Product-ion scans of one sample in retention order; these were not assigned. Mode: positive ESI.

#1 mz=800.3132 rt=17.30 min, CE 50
{"peak_mz": [799.963, 800.639, 879.842, 1281.625], "I": [100, 100, 72, 79]}

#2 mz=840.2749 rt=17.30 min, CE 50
{"peak_mz": [425.814, 429.645, 443.147, 484.285, 516.763, 570.573, 596.155, 604.419, 678.993, 681.293, 683.390, 719.552], "I": [85, 82, 83, 96, 80, 91, 83, 88, 90, 80, 100, 91]}

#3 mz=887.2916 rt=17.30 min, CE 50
{"peak_mz": [101.369, 110.071, 120.081, 165.721, 499.617, 794.953], "I": [30, 100, 33, 35, 40, 34]}

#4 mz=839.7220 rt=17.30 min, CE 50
{"peak_mz": [110.071, 120.081, 129.102, 176.130, 569.108], "I": [100, 50, 57, 34, 28]}

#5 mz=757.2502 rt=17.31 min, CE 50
{"peak_mz": [416.981, 518.289, 608.005, 637.319, 654.358, 749.441], "I": [43, 40, 52, 54, 100, 47]}

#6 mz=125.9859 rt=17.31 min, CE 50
{"peak_mz": [40.921, 84.960, 108.045], "I": [41, 62, 100]}

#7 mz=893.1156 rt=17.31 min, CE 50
{"peak_mz": [654.354, 731.382, 767.441], "I": [100, 46, 49]}

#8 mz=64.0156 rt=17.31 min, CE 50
{"peak_mz": [60.963], "I": [100]}

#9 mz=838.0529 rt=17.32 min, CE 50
{"peak_mz": [105.126, 110.071, 117.980, 120.081, 185.865, 410.404, 488.263, 609.545], "I": [96, 100, 73, 82, 73, 81, 80, 78]}

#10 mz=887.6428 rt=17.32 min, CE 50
{"peak_mz": [110.072, 120.081, 129.102, 189.044, 193.964, 207.760, 450.867], "I": [100, 49, 37, 28, 28, 28, 32]}

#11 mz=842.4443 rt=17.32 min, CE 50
{"peak_mz": [448.359], "I": [100]}

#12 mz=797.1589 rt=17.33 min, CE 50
{"peak_mz": [467.188, 468.191, 528.247, 553.309, 593.347, 621.347, 637.325, 654.360, 655.352, 656.362, 668.375, 681.383, 693.375, 699.381, 757.407, 767.444, 768.454, 772.423], "I": [31, 25, 22, 52, 25, 29, 27, 82, 28, 38, 27, 32, 25, 24, 26, 100, 56, 38]}

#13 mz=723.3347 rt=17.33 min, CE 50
{"peak_mz": [758.184, 1162.155, 2678.870], "I": [89, 91, 100]}

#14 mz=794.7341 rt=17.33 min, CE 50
{"peak_mz": [110.038, 141.968], "I": [100, 72]}

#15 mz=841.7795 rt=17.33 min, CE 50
{"peak_mz": [417.214, 418.203, 445.208, 456.745, 467.185, 477.261, 538.226, 553.312, 554.296, 577.321, 637.321, 654.359, 655.355, 749.437, 767.442, 768.444, 808.443, 820.473], "I": [24, 21, 21, 20, 24, 21, 33, 50, 33, 21, 31, 100, 46, 49, 96, 45, 24, 37]}

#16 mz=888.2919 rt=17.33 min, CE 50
{"peak_mz": [110.071, 120.081, 129.102, 135.031, 136.077, 334.884, 434.317], "I": [100, 42, 42, 32, 36, 30, 32]}

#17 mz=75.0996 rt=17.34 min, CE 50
{"peak_mz": [46.010, 75.100], "I": [5, 100]}

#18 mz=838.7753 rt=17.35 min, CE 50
{"peak_mz": [91.054, 110.071, 120.081, 129.102, 173.871, 494.527], "I": [33, 100, 56, 40, 26, 31]}

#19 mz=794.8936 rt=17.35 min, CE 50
{"peak_mz": [110.072, 193.832, 313.209, 701.846], "I": [100, 80, 87, 86]}

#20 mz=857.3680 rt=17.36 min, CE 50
{"peak_mz": [498.757, 553.308], "I": [100, 97]}

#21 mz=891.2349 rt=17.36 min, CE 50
{"peak_mz": [400.167, 476.256, 497.209, 527.280, 536.292, 553.313, 637.321, 654.356, 655.360, 705.385, 767.445, 768.448, 772.431, 814.433, 820.477, 821.479, 829.448, 866.499], "I": [33, 34, 28, 28, 30, 56, 40, 80, 53, 30, 100, 57, 33, 30, 57, 34, 28, 60]}

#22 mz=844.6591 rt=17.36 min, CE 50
{"peak_mz": [971.762, 1043.514, 1115.094, 1685.625, 1719.624], "I": [90, 100, 84, 87, 88]}

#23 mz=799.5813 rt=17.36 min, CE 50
{"peak_mz": [527.301, 654.356, 767.440, 797.843], "I": [68, 67, 100, 66]}

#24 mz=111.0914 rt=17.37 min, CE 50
{"peak_mz": [70.065, 111.091], "I": [17, 100]}

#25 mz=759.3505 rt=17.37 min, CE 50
{"peak_mz": [472.819], "I": [100]}

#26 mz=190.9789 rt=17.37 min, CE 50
{"peak_mz": [48.869, 51.963, 57.945, 59.409, 73.674, 95.150, 105.963, 142.429, 183.635], "I": [34, 37, 40, 35, 36, 39, 100, 35, 34]}

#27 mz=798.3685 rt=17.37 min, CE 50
{"peak_mz": [407.529, 483.275, 537.443, 671.994], "I": [86, 92, 84, 100]}

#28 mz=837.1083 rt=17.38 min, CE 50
{"peak_mz": [110.071, 119.365, 152.693, 228.433, 291.823, 408.516, 412.730], "I": [100, 37, 34, 54, 40, 37, 35]}

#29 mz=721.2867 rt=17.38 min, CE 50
{"peak_mz": [535.669], "I": [100]}

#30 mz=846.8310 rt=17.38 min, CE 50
{"peak_mz": [401.940, 413.174, 415.817, 426.207, 429.716, 463.083, 522.045, 553.313, 554.546, 566.944, 596.799, 704.476], "I": [72, 64, 60, 64, 78, 72, 74, 67, 73, 74, 71, 100]}

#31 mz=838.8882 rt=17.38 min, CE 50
{"peak_mz": [92.021, 110.071, 120.081, 129.103, 595.398, 732.359], "I": [33, 100, 49, 52, 32, 34]}

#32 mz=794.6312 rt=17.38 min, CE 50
{"peak_mz": [87.455, 94.224, 120.264, 202.835], "I": [91, 100, 84, 88]}

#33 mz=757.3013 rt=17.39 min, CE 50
{"peak_mz": [489.623, 654.361], "I": [65, 100]}

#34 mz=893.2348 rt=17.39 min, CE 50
{"peak_mz": [524.504], "I": [100]}

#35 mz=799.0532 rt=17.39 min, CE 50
{"peak_mz": [654.352], "I": [100]}

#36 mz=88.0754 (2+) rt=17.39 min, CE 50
{"peak_mz": [43.018, 70.065, 88.076, 115.951, 163.216], "I": [20, 45, 100, 7, 7]}

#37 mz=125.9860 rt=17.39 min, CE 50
{"peak_mz": [65.786, 71.188, 108.044], "I": [44, 41, 100]}

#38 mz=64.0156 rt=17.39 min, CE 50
{"peak_mz": [42.028, 44.159], "I": [99, 100]}

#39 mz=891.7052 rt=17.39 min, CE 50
{"peak_mz": [424.046, 767.440], "I": [78, 100]}

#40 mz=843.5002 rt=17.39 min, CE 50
{"peak_mz": [976.325, 1031.533], "I": [81, 100]}

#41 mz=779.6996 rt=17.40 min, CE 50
{"peak_mz": [434.533], "I": [100]}

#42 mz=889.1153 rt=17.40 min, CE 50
{"peak_mz": [110.071, 129.101, 161.114, 301.832, 397.789, 697.606], "I": [100, 40, 33, 31, 34, 38]}

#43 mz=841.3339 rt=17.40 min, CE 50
{"peak_mz": [441.188, 467.191, 524.252, 538.228, 553.311, 594.314, 621.347, 654.357, 655.355, 726.384, 748.413, 749.437, 767.447, 768.442, 772.424, 772.925, 792.442, 813.423], "I": [24, 19, 27, 23, 47, 21, 24, 100, 22, 20, 19, 21, 69, 37, 27, 18, 23, 21]}

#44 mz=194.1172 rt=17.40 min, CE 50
{"peak_mz": [58.065, 107.050, 135.044, 194.119], "I": [35, 20, 100, 57]}

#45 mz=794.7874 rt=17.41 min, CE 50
{"peak_mz": [121.491, 327.499, 636.203], "I": [81, 94, 100]}

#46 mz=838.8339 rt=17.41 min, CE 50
{"peak_mz": [110.072, 224.119, 254.824, 278.024, 754.093], "I": [100, 52, 57, 56, 59]}

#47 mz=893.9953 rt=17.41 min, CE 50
{"peak_mz": [412.209, 767.436], "I": [79, 100]}

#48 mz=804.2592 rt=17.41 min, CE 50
{"peak_mz": [86.097, 110.071, 138.385, 145.398, 146.478, 290.656, 415.526, 618.510], "I": [32, 100, 22, 24, 21, 23, 27, 25]}

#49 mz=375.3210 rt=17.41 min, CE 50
{"peak_mz": [62.571, 69.342, 130.662, 140.747, 186.776], "I": [76, 64, 76, 77, 100]}

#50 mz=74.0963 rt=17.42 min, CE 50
{"peak_mz": [46.065, 74.096], "I": [10, 100]}

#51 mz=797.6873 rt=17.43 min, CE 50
{"peak_mz": [413.130, 654.355], "I": [77, 100]}

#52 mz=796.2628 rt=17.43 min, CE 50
{"peak_mz": [408.437, 421.836, 424.753, 432.121, 455.428, 480.336, 484.758, 486.679, 509.671, 522.746, 539.920, 554.276, 588.244, 623.773, 714.467, 740.757, 764.083, 766.594], "I": [99, 75, 69, 80, 71, 78, 80, 100, 71, 71, 72, 75, 78, 69, 72, 78, 78, 75]}

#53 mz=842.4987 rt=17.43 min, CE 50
{"peak_mz": [530.142, 564.336], "I": [90, 100]}

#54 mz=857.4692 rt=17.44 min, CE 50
{"peak_mz": [913.912, 1111.910], "I": [100, 84]}

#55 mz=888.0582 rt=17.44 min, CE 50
{"peak_mz": [416.465, 759.572, 759.748], "I": [100, 86, 95]}

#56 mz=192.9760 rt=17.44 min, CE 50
{"peak_mz": [44.262, 46.231, 57.409, 65.820, 76.346, 90.843, 94.007, 107.960, 150.582], "I": [50, 43, 47, 44, 46, 53, 49, 100, 43]}

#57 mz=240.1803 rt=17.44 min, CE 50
{"peak_mz": [57.590, 72.049], "I": [93, 100]}

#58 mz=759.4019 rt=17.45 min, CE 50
{"peak_mz": [767.446, 806.378, 927.531, 1204.971, 1471.258], "I": [85, 82, 82, 91, 100]}

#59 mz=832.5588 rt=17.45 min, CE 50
{"peak_mz": [110.071, 120.081, 553.164, 614.832], "I": [100, 41, 20, 23]}

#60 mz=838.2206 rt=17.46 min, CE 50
{"peak_mz": [153.223, 176.451, 180.436, 199.573, 228.427, 271.648, 451.726], "I": [84, 77, 77, 83, 100, 82, 81]}

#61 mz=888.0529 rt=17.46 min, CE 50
{"peak_mz": [93.722, 110.071], "I": [71, 100]}

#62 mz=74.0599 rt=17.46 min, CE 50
{"peak_mz": [46.065, 74.060], "I": [100, 7]}

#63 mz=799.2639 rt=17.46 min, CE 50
{"peak_mz": [501.309], "I": [100]}

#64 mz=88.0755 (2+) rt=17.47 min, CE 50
{"peak_mz": [43.018, 43.054, 50.420, 68.116, 70.065, 71.049, 88.076], "I": [18, 6, 5, 5, 47, 7, 100]}

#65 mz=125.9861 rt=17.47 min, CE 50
{"peak_mz": [57.081, 108.044, 110.003], "I": [36, 100, 39]}

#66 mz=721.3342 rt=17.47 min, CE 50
{"peak_mz": [83.060, 84.081, 86.096, 110.071, 120.081, 141.932, 440.255, 450.299, 536.646], "I": [42, 100, 60, 88, 42, 40, 33, 32, 37]}

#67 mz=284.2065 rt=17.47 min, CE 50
{"peak_mz": [52.960, 62.160, 67.651, 89.137, 101.816, 169.141, 206.417, 281.983], "I": [100, 95, 86, 97, 89, 77, 81, 86]}

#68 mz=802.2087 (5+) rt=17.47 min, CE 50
{"peak_mz": [433.664, 466.934, 630.335], "I": [100, 100, 96]}

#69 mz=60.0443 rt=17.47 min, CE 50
{"peak_mz": [42.034, 43.018, 52.816, 60.044], "I": [2, 35, 1, 100]}

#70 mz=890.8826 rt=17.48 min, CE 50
{"peak_mz": [553.321, 654.361, 767.444, 768.434, 791.422], "I": [43, 100, 70, 39, 39]}

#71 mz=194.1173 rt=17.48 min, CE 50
{"peak_mz": [56.034, 58.065, 107.049, 135.044, 194.117], "I": [8, 29, 26, 100, 53]}

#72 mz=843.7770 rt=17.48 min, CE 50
{"peak_mz": [844.407, 1054.610], "I": [100, 92]}

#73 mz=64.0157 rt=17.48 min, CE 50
{"peak_mz": [41.740, 46.239], "I": [100, 100]}

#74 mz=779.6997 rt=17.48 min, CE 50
{"peak_mz": [618.200, 681.810], "I": [100, 89]}

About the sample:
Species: Homo sapiens (uninfected)
Acquired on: Thermo Orbitrap Exploris 240
This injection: material: red blood cells; health: uninfected; dose: 41 µM; time: 12 h; chromatography: HILIC; Atlantis Premier BEH Z-HILIC (100 x 2.1mm, 1.7um)
Title: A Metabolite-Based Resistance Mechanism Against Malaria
